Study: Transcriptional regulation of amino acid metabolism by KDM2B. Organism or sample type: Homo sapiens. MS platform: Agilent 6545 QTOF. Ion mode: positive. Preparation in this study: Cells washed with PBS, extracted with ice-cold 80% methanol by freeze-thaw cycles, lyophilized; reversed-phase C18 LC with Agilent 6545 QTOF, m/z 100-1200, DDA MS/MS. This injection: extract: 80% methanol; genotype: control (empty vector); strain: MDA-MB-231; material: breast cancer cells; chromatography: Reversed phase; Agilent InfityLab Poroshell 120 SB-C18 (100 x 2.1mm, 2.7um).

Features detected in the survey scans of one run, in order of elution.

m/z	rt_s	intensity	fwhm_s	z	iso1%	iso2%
328.142	772	2.2e5	4	-	-	-
330.263	772	1.7e5	11	-	-	-
273.205	773	1.5e6	5	1	17	-
331.258	773	1.5e6	5	1	18	-
180.174	773	1.4e6	5	-	-	-
287.232	773	1.3e6	6	-	-	-
317.279	773	1.1e6	5	1	20	-
163.148	773	7.0e5	5	1	12	-
181.158	773	5.8e5	6	1	15	-
330.136	773	3.6e5	5	1	21	-
275.232	773	3.4e5	6	-	-	-
209.153	773	3.0e5	6	-	-	-
97.065	773	2.8e5	70	-	-	-
303.263	773	2.5e5	5	-	-	-
173.132	773	2.4e5	3	-	-	-
138.128	773	2.2e5	4	-	-	-
121.101	773	2.2e5	6	-	-	-
314.163	773	2.1e5	4	-	-	-
282.146	773	2.0e5	4	-	-	-
343.295	773	1.8e5	5	-	-	-
372.236	773	1.7e5	7	-	-	-
361.153	773	1.6e5	4	-	-	-
509.355	773	1.6e5	3	-	-	-
232.190	774	3.7e5	17	-	-	-
436.433	774	2.1e5	229	-	-	-
133.079	775	1.3e6	10	-	-	-
169.122	775	2.8e5	4	-	-	-
399.129	775	2.1e5	23	-	-	-
201.148	775	1.8e5	9	-	-	-
153.091	775	1.7e5	20	-	-	-
205.122	775	1.6e5	6	-	-	-
349.211	776	1.0e6	5	1	23	-
113.096	777	3.9e5	4	-	-	-
89.079	777	2.3e5	22	-	-	-
412.261	777	1.4e6	4	2	41	-
823.513	777	4.7e5	4	1	50	-
223.132	777	3.3e5	5	-	-	-
191.106	777	1.7e5	3	-	-	-
362.216	777	1.5e5	4	-	-	-
195.114	778	4.9e5	8	1	16	-
